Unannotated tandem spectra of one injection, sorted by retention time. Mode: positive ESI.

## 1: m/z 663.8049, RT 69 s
607.279 (1000)
551.237 (856)
608.308 (451)
495.087 (433)
496.184 (300)
607.450 (182)
333.952 (166)
552.187 (148)
308.116 (126)
590.180 (115)
306.843 (114)
607.898 (86)
573.891 (82)
329.928 (79)
379.090 (78)
619.335 (78)
280.928 (70)
212.022 (68)
645.022 (67)
555.216 (63)
585.065 (62)
283.991 (62)
449.938 (51)
502.147 (51)
378.022 (48)
552.299 (48)
585.928 (47)
358.709 (45)

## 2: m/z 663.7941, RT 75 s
607.335 (1000)
551.128 (759)
551.340 (194)
552.388 (190)
333.898 (178)
495.261 (149)
595.151 (146)
564.366 (144)
608.231 (144)
572.145 (130)
332.028 (108)
549.661 (102)
406.928 (77)
617.196 (65)
305.967 (65)
337.803 (64)
333.007 (59)
482.272 (56)
646.116 (53)
421.897 (52)
496.306 (51)
610.897 (49)
607.731 (48)
574.835 (46)
653.678 (46)
383.803 (46)
310.934 (44)
566.179 (44)

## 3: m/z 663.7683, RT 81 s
607.312 (1000)
551.238 (721)
495.155 (585)
552.217 (578)
496.141 (377)
333.978 (226)
626.157 (190)
382.062 (152)
646.402 (150)
551.757 (141)
552.621 (141)
608.199 (123)
356.147 (121)
528.959 (113)
607.837 (109)
353.959 (106)
532.178 (99)
301.897 (97)
608.461 (94)
512.084 (94)
643.366 (92)
364.053 (88)
387.116 (86)
391.245 (82)
610.428 (81)
607.502 (79)
266.022 (74)
625.686 (72)

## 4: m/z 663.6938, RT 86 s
607.257 (1000)
551.217 (952)
552.222 (656)
608.318 (442)
334.045 (357)
495.124 (320)
496.083 (265)
418.084 (98)
640.991 (84)
381.991 (82)
572.584 (75)
383.366 (73)
331.824 (65)
633.303 (63)
591.178 (59)
587.366 (59)
646.404 (59)
272.958 (54)
548.022 (53)
589.242 (52)
646.008 (52)
557.022 (51)
529.866 (51)
535.960 (45)
245.803 (43)
257.928 (42)
270.897 (40)
617.335 (39)

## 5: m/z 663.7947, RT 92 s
551.209 (1000)
607.245 (736)
552.266 (501)
333.957 (313)
608.286 (251)
495.098 (240)
513.241 (152)
626.111 (119)
652.210 (111)
529.428 (110)
332.000 (102)
272.741 (88)
536.214 (81)
589.104 (80)
569.209 (79)
496.091 (74)
363.149 (72)
483.991 (72)
616.129 (72)
332.803 (71)
552.799 (71)
277.882 (69)
535.897 (69)
334.897 (66)
608.486 (65)
555.084 (65)
365.961 (63)
619.022 (60)

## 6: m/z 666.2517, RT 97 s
608.272 (1000)
334.941 (997)
334.053 (719)
552.224 (426)
335.969 (402)
225.834 (376)
496.083 (317)
386.709 (313)
619.146 (305)
631.206 (260)
309.897 (208)
647.426 (205)
270.871 (203)
407.774 (203)
528.459 (198)
337.030 (193)
409.939 (192)
629.165 (191)
647.211 (185)
387.439 (183)
592.507 (172)
551.451 (168)
308.272 (162)
348.852 (158)
543.272 (155)
381.984 (152)
408.962 (148)
553.960 (141)

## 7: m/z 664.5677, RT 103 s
607.304 (1000)
551.174 (750)
552.295 (581)
608.332 (446)
335.005 (391)
331.911 (218)
494.999 (198)
626.126 (191)
333.931 (191)
359.928 (152)
601.522 (140)
238.018 (139)
646.330 (128)
497.116 (118)
348.432 (117)
627.929 (117)
355.764 (115)
590.053 (110)
311.167 (105)
551.977 (100)
662.637 (97)
652.428 (96)
489.959 (94)
609.374 (91)
640.397 (91)
573.005 (81)
551.652 (79)
555.148 (78)

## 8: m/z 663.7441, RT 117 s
607.335 (1000)
551.229 (688)
552.220 (304)
495.094 (264)
333.997 (170)
608.304 (139)
618.217 (126)
439.801 (122)
325.897 (121)
598.553 (107)
467.428 (101)
634.616 (98)
586.124 (94)
528.116 (94)
645.108 (90)
496.089 (88)
571.790 (88)
480.273 (86)
379.022 (85)
626.022 (80)
576.147 (79)
627.147 (79)
285.866 (78)
598.931 (77)
379.992 (77)
644.115 (76)
381.959 (74)
621.897 (73)

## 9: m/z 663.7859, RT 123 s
551.250 (1000)
607.241 (945)
495.121 (563)
608.389 (498)
333.986 (362)
551.556 (257)
381.958 (245)
617.147 (216)
608.082 (194)
280.803 (188)
645.993 (176)
523.428 (174)
552.195 (148)
633.334 (132)
627.960 (130)
496.070 (128)
531.117 (119)
404.678 (118)
310.897 (102)
467.335 (98)
570.149 (96)
529.494 (93)
265.991 (92)
611.021 (91)
269.896 (91)
288.897 (85)
311.991 (85)
552.928 (84)

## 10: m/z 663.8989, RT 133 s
607.280 (1000)
551.179 (848)
495.156 (417)
552.207 (303)
608.413 (288)
616.022 (279)
333.941 (272)
331.960 (247)
334.914 (198)
571.931 (194)
628.109 (164)
332.872 (163)
381.055 (160)
608.690 (128)
496.085 (112)
598.054 (111)
599.492 (106)
336.054 (103)
475.772 (102)
338.031 (98)
541.115 (95)
333.025 (91)
554.347 (87)
466.772 (82)
531.301 (81)
497.803 (77)
394.740 (76)
589.149 (72)

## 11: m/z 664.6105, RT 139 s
607.361 (1000)
551.206 (838)
333.960 (575)
552.227 (427)
334.957 (410)
608.218 (344)
331.970 (260)
236.806 (239)
619.051 (175)
551.681 (161)
422.271 (144)
644.993 (143)
363.092 (137)
526.224 (135)
608.712 (135)
335.962 (124)
606.241 (122)
609.392 (122)
635.242 (118)
460.865 (117)
399.147 (117)
553.124 (112)
382.277 (110)
610.006 (108)
646.065 (108)
536.049 (102)
587.418 (91)
267.772 (90)

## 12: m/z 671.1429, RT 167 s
644.397 (1000)
525.803 (853)
538.959 (632)
557.021 (626)
654.057 (624)
653.026 (614)
652.103 (549)
488.866 (491)
638.074 (439)
649.405 (435)
613.865 (432)
337.999 (404)
333.865 (393)
395.112 (388)
379.210 (364)
606.301 (363)
641.460 (346)
548.756 (337)
555.116 (332)
609.990 (328)
537.928 (299)
590.107 (292)
296.994 (286)
553.023 (272)
256.897 (264)
555.988 (262)
650.085 (262)
428.148 (242)

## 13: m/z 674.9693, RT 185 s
656.011 (1000)
602.995 (896)
639.012 (832)
637.967 (456)
603.981 (430)
657.007 (329)
640.024 (217)
586.920 (162)
619.958 (161)
601.968 (139)
620.944 (118)
563.953 (111)
584.937 (96)
600.995 (93)
636.964 (89)
557.847 (82)
609.970 (76)
559.927 (67)
592.044 (58)
599.943 (51)
523.839 (48)
586.029 (46)
611.995 (46)
562.867 (44)
560.899 (42)
527.948 (42)
519.897 (40)
587.994 (40)

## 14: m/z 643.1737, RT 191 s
332.906 (1000)
554.975 (772)
536.957 (338)
555.948 (184)
537.973 (172)
333.929 (156)
625.035 (72)
347.843 (68)
624.046 (62)
607.009 (45)
538.989 (39)
556.958 (38)
278.835 (36)
626.028 (30)
435.854 (28)
321.771 (24)
553.928 (20)
519.909 (19)
348.826 (18)
296.830 (17)
608.037 (17)
330.951 (16)
322.870 (16)
622.985 (16)
535.971 (14)
295.880 (14)
563.003 (13)
534.772 (12)

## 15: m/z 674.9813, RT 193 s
603.015 (1000)
656.001 (990)
639.010 (812)
638.008 (657)
362.932 (598)
604.003 (320)
656.968 (276)
640.076 (240)
563.948 (187)
363.926 (142)
619.988 (140)
602.001 (140)
621.060 (138)
586.964 (120)
658.059 (116)
584.958 (113)
637.029 (109)
655.049 (108)
559.971 (83)
550.969 (78)
600.971 (74)
564.997 (73)
587.984 (68)
585.973 (66)
557.906 (60)
535.891 (58)
593.010 (57)
489.907 (54)

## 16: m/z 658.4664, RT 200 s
620.013 (1000)
621.019 (465)
602.985 (203)
622.003 (173)
570.925 (140)
623.058 (130)
605.020 (127)
601.937 (115)
641.018 (106)
640.106 (97)
639.017 (91)
534.912 (81)
535.875 (70)
603.957 (57)
575.846 (57)
572.000 (53)
637.954 (52)
568.923 (52)
585.037 (37)
593.959 (36)
576.943 (31)
536.969 (28)
577.933 (25)
627.033 (22)
593.051 (22)
488.077 (22)
246.808 (22)
302.897 (21)

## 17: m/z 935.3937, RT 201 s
640.089 (1000)
639.037 (891)
640.889 (722)
655.983 (577)
603.917 (569)
643.053 (540)
674.065 (509)
778.962 (449)
889.250 (442)
897.040 (432)
622.963 (411)
652.130 (397)
731.056 (395)
605.922 (387)
763.982 (384)
554.805 (380)
885.773 (358)
887.085 (332)
742.741 (301)
671.899 (298)
916.554 (297)
845.050 (292)
778.616 (282)
762.990 (282)
887.934 (281)
571.020 (281)
695.961 (278)
751.403 (274)

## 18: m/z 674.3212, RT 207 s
639.018 (1000)
656.017 (840)
570.944 (808)
657.012 (712)
654.068 (649)
637.937 (608)
362.929 (538)
603.030 (436)
561.773 (371)
654.837 (351)
575.928 (343)
636.940 (334)
621.084 (312)
494.897 (288)
476.928 (287)
595.836 (272)
542.866 (245)
655.100 (242)
381.162 (225)
330.865 (222)
629.093 (222)
591.555 (219)
523.022 (199)
322.895 (195)
421.803 (178)
376.223 (175)
475.899 (174)
525.803 (168)

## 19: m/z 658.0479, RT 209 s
623.043 (1000)
640.053 (561)
604.980 (542)
621.994 (346)
621.057 (282)
641.011 (248)
638.045 (211)
639.067 (165)
554.921 (156)
537.969 (133)
587.010 (121)
555.951 (120)
569.002 (112)
552.966 (98)
547.963 (97)
639.779 (91)
537.012 (90)
379.193 (85)
535.965 (84)
534.933 (81)
603.065 (75)
543.904 (74)
565.851 (69)
518.919 (68)
570.925 (68)
576.863 (68)
578.101 (66)
346.044 (63)

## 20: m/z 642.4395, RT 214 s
624.029 (1000)
536.930 (560)
625.030 (526)
554.972 (407)
607.055 (269)
518.941 (203)
605.994 (191)
623.008 (162)
589.004 (159)
567.996 (158)
538.955 (155)
519.933 (148)
626.017 (134)
577.992 (133)
555.980 (129)
520.979 (112)
622.095 (97)
537.898 (92)
549.983 (77)
551.981 (77)
587.977 (76)
559.968 (75)
604.953 (75)
553.013 (71)
580.014 (70)
510.000 (70)
569.983 (70)
539.938 (69)

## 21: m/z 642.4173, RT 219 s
624.031 (1000)
605.987 (821)
625.003 (807)
603.996 (774)
554.982 (687)
538.991 (660)
568.033 (565)
577.976 (493)
539.891 (485)
520.983 (467)
552.912 (446)
570.018 (437)
559.986 (437)
580.063 (437)
604.984 (397)
518.870 (396)
588.005 (388)
588.919 (374)
522.933 (359)
502.980 (344)
606.966 (342)
550.956 (340)
490.893 (325)
536.833 (293)
521.952 (281)
578.948 (268)
551.940 (264)
532.924 (263)

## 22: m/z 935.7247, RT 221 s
640.053 (1000)
642.033 (772)
641.044 (340)
662.122 (187)
663.074 (182)
639.013 (149)
916.110 (93)
653.002 (92)
664.256 (86)
653.951 (84)
655.130 (78)
643.106 (75)
611.987 (71)
663.921 (63)
623.041 (62)
626.842 (58)
918.119 (58)
685.147 (56)
651.984 (54)
738.300 (53)
637.964 (53)
665.051 (51)
641.245 (50)
484.866 (49)
492.053 (49)
683.178 (48)
909.149 (45)
664.574 (44)

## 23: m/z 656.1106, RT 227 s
637.046 (1000)
638.147 (589)
620.102 (561)
635.908 (477)
333.987 (408)
331.963 (377)
330.015 (305)
638.890 (300)
539.053 (273)
552.891 (254)
328.891 (245)
592.003 (228)
534.907 (218)
582.085 (217)
623.015 (202)
408.224 (197)
361.788 (183)
621.030 (178)
584.949 (178)
617.785 (178)
503.897 (170)
346.822 (160)
582.947 (159)
622.032 (156)
420.876 (152)
605.022 (151)
619.006 (149)
334.972 (148)

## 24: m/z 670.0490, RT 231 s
652.036 (1000)
652.992 (613)
634.025 (344)
650.004 (236)
497.888 (168)
651.103 (164)
635.042 (149)
632.113 (115)
479.878 (110)
569.991 (88)
584.881 (82)
633.041 (80)
557.984 (75)
631.925 (73)
508.864 (71)
346.955 (68)
616.906 (62)
601.002 (61)
347.803 (59)
620.023 (58)
588.997 (57)
480.768 (57)
386.910 (54)
650.115 (53)
607.042 (53)
553.017 (51)
650.869 (50)
636.803 (49)

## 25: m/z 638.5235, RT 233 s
621.119 (1000)
619.959 (851)
562.115 (368)
592.768 (367)
593.119 (356)
465.209 (353)
551.976 (336)
474.841 (329)
390.772 (269)
516.710 (265)
298.023 (259)
619.049 (251)
552.962 (248)
455.088 (237)
547.474 (229)
559.930 (219)
293.928 (204)
621.989 (204)
345.084 (203)
459.850 (203)
521.904 (202)
352.715 (192)
610.343 (185)
354.210 (184)
572.209 (181)
406.928 (179)
491.397 (168)
570.916 (167)

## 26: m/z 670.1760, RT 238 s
650.033 (1000)
652.978 (674)
642.464 (382)
602.034 (355)
651.949 (352)
524.084 (274)
632.099 (274)
338.741 (267)
650.961 (260)
615.822 (255)
326.772 (246)
337.945 (210)
622.944 (203)
653.178 (197)
367.793 (197)
575.898 (185)
614.104 (183)
618.840 (181)
552.897 (172)
596.882 (167)
554.076 (162)
504.931 (154)
543.803 (152)
571.553 (151)
339.102 (149)
502.709 (139)
617.147 (136)
548.929 (132)

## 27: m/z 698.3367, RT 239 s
624.164 (1000)
337.885 (556)
610.804 (544)
622.124 (530)
417.864 (525)
505.022 (504)
680.320 (490)
618.986 (453)
370.897 (420)
608.214 (415)
523.772 (379)
663.077 (375)
597.958 (369)
387.752 (365)
678.017 (362)
685.647 (329)
679.377 (327)
680.909 (325)
303.124 (323)
395.772 (312)
264.959 (304)
327.022 (300)
535.928 (294)
680.050 (277)
543.784 (269)
652.013 (269)
374.803 (263)
572.116 (256)

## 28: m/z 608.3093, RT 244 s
591.255 (1000)
177.003 (171)
266.834 (160)
575.948 (155)
554.974 (145)
587.899 (142)
592.256 (124)
514.834 (96)
410.210 (92)
603.709 (88)
333.958 (85)
314.874 (83)
587.366 (79)
415.928 (72)
540.897 (71)
370.897 (67)
549.146 (65)
308.897 (64)
315.090 (64)
535.098 (62)
559.366 (61)
515.616 (60)
579.022 (57)
350.834 (55)
339.772 (55)
509.162 (54)
600.397 (52)
591.699 (48)

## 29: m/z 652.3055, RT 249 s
635.250 (1000)
360.944 (917)
361.914 (142)
636.240 (119)
552.872 (95)
633.951 (94)
358.957 (84)
564.911 (74)
312.864 (74)
536.881 (66)
566.949 (63)
519.930 (60)
631.914 (59)
547.083 (56)
554.853 (53)
591.168 (53)
367.892 (53)
553.844 (49)
592.229 (48)
396.895 (47)
352.994 (47)
561.141 (47)
351.928 (39)
632.955 (39)
327.917 (37)
521.084 (36)
472.081 (35)
441.935 (34)

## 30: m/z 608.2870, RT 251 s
314.911 (1000)
312.890 (686)
313.876 (299)
316.004 (284)
316.929 (184)
591.249 (178)
544.870 (164)
301.860 (156)
573.624 (144)
572.858 (123)
333.897 (114)
570.999 (112)
535.960 (102)
591.835 (101)
562.955 (89)
510.993 (83)
590.950 (80)
439.835 (79)
590.215 (77)
588.036 (77)
300.209 (73)
327.992 (71)
492.866 (69)
526.979 (69)
519.866 (69)
589.297 (62)
524.910 (58)
550.241 (58)

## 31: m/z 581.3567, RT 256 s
562.997 (1000)
563.980 (245)
544.992 (165)
430.878 (123)
260.910 (91)
546.021 (60)
288.969 (53)
290.980 (48)
244.987 (47)
415.012 (45)
250.915 (39)
516.932 (28)
526.970 (27)
520.996 (27)
535.024 (26)
561.055 (25)
356.877 (23)
519.034 (22)
517.963 (22)
270.872 (16)
222.909 (16)
549.991 (15)
506.910 (14)
547.086 (14)
338.944 (13)
527.907 (12)
562.011 (12)
312.872 (12)

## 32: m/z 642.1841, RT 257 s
623.014 (1000)
622.010 (908)
575.980 (869)
567.934 (703)
603.956 (646)
605.038 (558)
624.059 (477)
577.005 (412)
554.983 (390)
568.923 (335)
490.922 (323)
540.943 (323)
557.932 (321)
539.993 (315)
538.866 (287)
585.968 (254)
536.940 (245)
517.927 (243)
624.954 (240)
543.056 (201)
473.802 (192)
587.083 (181)
526.015 (180)
278.839 (180)
516.924 (163)
578.970 (161)
332.946 (155)
570.004 (150)

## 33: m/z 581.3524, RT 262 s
562.990 (1000)
560.985 (424)
272.907 (358)
564.105 (320)
530.959 (306)
516.846 (304)
342.851 (293)
521.866 (271)
554.053 (249)
400.840 (222)
414.959 (191)
545.897 (176)
320.959 (172)
532.275 (169)
419.897 (164)
561.880 (158)
352.900 (157)
480.959 (156)
301.023 (146)
474.022 (141)
324.990 (139)
261.866 (139)
376.931 (133)
462.834 (132)
380.023 (126)
522.960 (120)
258.834 (117)
468.959 (109)

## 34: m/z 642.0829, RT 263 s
320.921 (1000)
321.993 (757)
622.028 (697)
605.047 (645)
554.930 (521)
562.948 (489)
342.926 (308)
536.928 (305)
606.999 (298)
586.971 (292)
622.971 (277)
441.834 (259)
350.852 (255)
494.397 (253)
625.277 (252)
539.272 (251)
401.492 (242)
610.178 (218)
499.962 (213)
611.084 (211)
572.647 (193)
574.149 (185)
360.929 (182)
442.741 (177)
304.861 (174)
364.714 (174)
366.736 (174)
635.397 (164)

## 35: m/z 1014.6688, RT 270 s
695.023 (1000)
694.028 (469)
562.960 (426)
580.976 (410)
582.953 (300)
659.021 (258)
693.072 (203)
801.866 (158)
801.413 (149)
677.063 (132)
801.093 (102)
534.945 (85)
563.907 (73)
580.021 (66)
802.412 (64)
598.968 (63)
581.964 (60)
802.191 (56)
802.818 (56)
718.164 (55)
613.004 (51)
715.530 (50)
692.061 (49)
719.942 (48)
695.945 (37)
627.009 (35)
486.958 (33)
614.937 (33)

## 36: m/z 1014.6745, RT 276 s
695.045 (1000)
694.008 (525)
658.968 (258)
899.032 (250)
677.057 (218)
579.931 (193)
995.129 (187)
692.926 (152)
720.051 (152)
580.933 (142)
626.953 (136)
562.937 (131)
679.037 (130)
564.988 (125)
721.990 (121)
690.015 (116)
899.956 (112)
721.022 (101)
606.876 (98)
693.173 (96)
582.870 (94)
690.978 (84)
692.044 (84)
994.018 (77)
897.979 (77)
801.444 (74)
676.040 (64)
703.030 (64)

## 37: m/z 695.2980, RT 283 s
358.931 (1000)
658.984 (999)
562.928 (919)
374.945 (527)
342.923 (405)
579.910 (329)
660.003 (323)
580.973 (307)
563.957 (293)
676.984 (282)
582.954 (266)
356.950 (208)
596.977 (208)
564.999 (184)
578.928 (165)
675.045 (145)
518.981 (135)
359.872 (127)
343.899 (112)
631.045 (104)
583.955 (102)
614.823 (94)
372.835 (93)
466.788 (91)
386.834 (88)
677.806 (87)
641.923 (85)
683.617 (83)

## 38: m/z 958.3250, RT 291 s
637.033 (1000)
635.988 (556)
637.966 (399)
664.006 (271)
626.051 (234)
576.964 (157)
668.020 (134)
620.011 (133)
672.029 (133)
665.050 (121)
618.973 (107)
470.847 (105)
661.960 (103)
531.974 (97)
666.103 (91)
627.044 (91)
736.906 (81)
631.929 (80)
716.303 (78)
673.068 (70)
634.952 (69)
911.040 (67)
600.913 (63)
613.096 (62)
632.990 (57)
638.276 (56)
668.986 (55)
938.912 (55)

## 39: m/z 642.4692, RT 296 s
624.011 (1000)
570.987 (813)
606.008 (744)
607.008 (677)
531.968 (670)
503.922 (388)
569.971 (333)
518.929 (292)
346.934 (275)
624.965 (270)
621.994 (249)
487.877 (214)
542.035 (207)
538.891 (204)
344.954 (202)
578.008 (186)
554.907 (179)
345.929 (177)
549.985 (176)
502.965 (162)
588.034 (159)
475.925 (159)
532.853 (140)
571.901 (139)
588.971 (130)
567.917 (128)
623.115 (127)
504.945 (117)

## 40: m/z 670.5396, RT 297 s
652.009 (1000)
635.024 (711)
346.912 (457)
653.009 (430)
634.006 (411)
344.917 (334)
345.926 (203)
599.031 (196)
650.056 (163)
651.052 (134)
501.932 (122)
497.905 (108)
622.948 (87)
607.036 (85)
525.865 (83)
556.992 (83)
616.024 (76)
621.030 (75)
634.169 (59)
498.903 (58)
479.870 (53)
606.019 (53)
633.006 (52)
632.110 (49)
617.027 (48)
598.043 (47)
347.948 (45)
509.840 (40)

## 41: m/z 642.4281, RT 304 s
623.982 (1000)
570.926 (670)
623.051 (570)
605.988 (555)
606.993 (477)
622.138 (386)
598.035 (357)
531.926 (328)
525.964 (283)
496.979 (267)
624.976 (236)
553.007 (234)
554.932 (234)
569.969 (232)
599.078 (214)
604.978 (212)
589.009 (180)
607.972 (179)
610.895 (174)
321.938 (150)
609.991 (147)
524.915 (147)
532.952 (137)
578.006 (134)
568.977 (132)
518.917 (131)
624.125 (128)
476.934 (122)

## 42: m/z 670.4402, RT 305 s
554.918 (1000)
556.977 (917)
652.046 (815)
651.018 (684)
640.004 (587)
518.875 (570)
653.067 (563)
650.026 (559)
610.060 (546)
571.021 (499)
615.038 (461)
536.944 (378)
633.993 (345)
637.003 (283)
555.998 (273)
555.059 (226)
553.969 (223)
575.954 (205)
616.086 (204)
608.933 (202)
611.022 (202)
567.016 (197)
437.746 (194)
638.989 (190)
519.920 (189)
342.881 (172)
632.953 (171)
636.025 (170)

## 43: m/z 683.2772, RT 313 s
665.065 (1000)
647.072 (473)
462.845 (350)
648.047 (319)
666.076 (254)
344.893 (231)
568.996 (184)
663.066 (119)
463.840 (113)
567.998 (109)
562.953 (86)
588.989 (76)
564.975 (74)
461.789 (73)
580.916 (72)
546.974 (66)
343.939 (65)
603.011 (53)
621.216 (50)
646.059 (50)
362.923 (49)
632.989 (45)
358.901 (44)
645.077 (44)
345.914 (42)
628.995 (41)
604.020 (40)
342.926 (39)

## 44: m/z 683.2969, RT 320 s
344.888 (1000)
665.051 (540)
569.016 (507)
342.835 (473)
647.031 (412)
663.043 (353)
550.929 (291)
666.079 (289)
648.016 (203)
358.978 (199)
664.136 (192)
567.983 (191)
343.930 (184)
570.017 (179)
345.932 (145)
360.987 (143)
602.990 (123)
652.021 (122)
651.074 (121)
566.916 (108)
372.905 (105)
388.914 (104)
634.970 (103)
563.845 (97)
362.758 (94)
346.910 (90)
562.873 (87)
580.984 (87)

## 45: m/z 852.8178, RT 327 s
706.324 (1000)
707.370 (514)
529.995 (320)
834.392 (298)
701.280 (290)
514.911 (278)
708.366 (266)
834.122 (256)
832.824 (240)
789.983 (231)
806.912 (220)
806.273 (210)
691.111 (208)
560.257 (208)
833.466 (204)
705.577 (201)
706.438 (198)
835.371 (193)
328.928 (187)
399.118 (170)
398.037 (167)
816.042 (166)
640.236 (163)
617.397 (159)
603.041 (156)
400.118 (153)
509.145 (150)
582.085 (144)

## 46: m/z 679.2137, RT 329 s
342.901 (1000)
358.888 (193)
662.013 (156)
661.143 (102)
660.016 (100)
343.864 (93)
328.914 (87)
647.034 (65)
659.525 (65)
658.143 (65)
360.005 (61)
642.029 (59)
605.116 (57)
585.898 (57)
617.011 (54)
540.991 (53)
632.943 (52)
566.975 (51)
463.935 (49)
643.950 (47)
396.921 (45)
487.898 (45)
308.022 (44)
517.071 (43)
588.276 (43)
648.112 (42)
537.355 (41)
329.897 (40)

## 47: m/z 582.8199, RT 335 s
565.029 (1000)
547.049 (487)
563.012 (395)
528.971 (297)
566.036 (180)
510.932 (119)
548.041 (112)
564.010 (73)
422.934 (72)
529.993 (70)
544.997 (62)
380.909 (49)
526.988 (46)
405.915 (39)
528.007 (37)
500.911 (35)
546.099 (30)
363.012 (25)
502.091 (23)
520.965 (23)
396.919 (22)
480.821 (21)
517.019 (21)
397.991 (18)
440.896 (18)
272.984 (18)
492.883 (18)
511.865 (17)

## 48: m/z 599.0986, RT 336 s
581.026 (1000)
582.007 (353)
563.025 (121)
579.012 (114)
580.044 (72)
514.990 (57)
561.044 (56)
544.951 (43)
564.021 (42)
542.858 (35)
286.990 (31)
526.959 (30)
516.979 (30)
545.982 (27)
516.023 (25)
268.916 (20)
357.867 (19)
553.079 (17)
533.866 (16)
247.897 (15)
561.914 (15)
527.841 (14)
536.988 (14)
564.854 (13)
347.178 (12)
273.004 (11)
545.154 (11)
292.877 (11)

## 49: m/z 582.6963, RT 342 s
565.018 (1000)
563.037 (451)
544.992 (389)
526.978 (308)
545.998 (255)
414.921 (254)
547.082 (245)
564.043 (178)
527.895 (104)
566.194 (54)
529.051 (51)
312.932 (47)
517.929 (43)
565.632 (37)
500.911 (32)
517.028 (30)
564.523 (29)
510.956 (29)
412.910 (29)
400.928 (28)
415.852 (28)
384.883 (28)
528.121 (28)
380.915 (26)
502.012 (25)
220.053 (24)
340.968 (24)
385.710 (24)

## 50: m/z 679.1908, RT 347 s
342.893 (1000)
358.934 (255)
343.846 (146)
659.935 (80)
340.909 (61)
359.925 (58)
647.026 (48)
645.025 (42)
321.964 (41)
659.238 (38)
611.989 (37)
660.175 (37)
618.350 (36)
590.929 (33)
341.982 (33)
453.053 (29)
458.743 (28)
615.741 (28)
628.979 (27)
336.022 (25)
589.919 (23)
621.147 (22)
361.053 (22)
669.489 (20)
645.864 (20)
633.039 (19)
643.230 (19)
640.969 (18)

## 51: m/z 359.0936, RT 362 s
309.961 (1000)
153.952 (442)
206.839 (405)
294.892 (344)
136.897 (296)
165.948 (273)
269.959 (246)
136.062 (244)
326.903 (244)
132.147 (226)
266.991 (187)
145.834 (183)
206.120 (169)
243.866 (155)
144.897 (153)
212.990 (142)
205.868 (134)
255.897 (125)
243.084 (114)
122.016 (108)
340.740 (106)
296.147 (98)
228.950 (94)
192.022 (85)
247.053 (82)
213.883 (82)
280.024 (79)
229.153 (78)

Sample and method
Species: Fungi
Mass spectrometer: amaZon X
Preparation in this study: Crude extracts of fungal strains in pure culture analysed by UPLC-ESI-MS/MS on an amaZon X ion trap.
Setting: root endosphere isolate
Material: crude extract of pure fungal culture
Method: UPLC-ESI-MS/MS, amaZon X
Data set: Metabolomics-based chemotaxonomy of root endophytic fungi - UPLC-ESI-MS/MS dataset
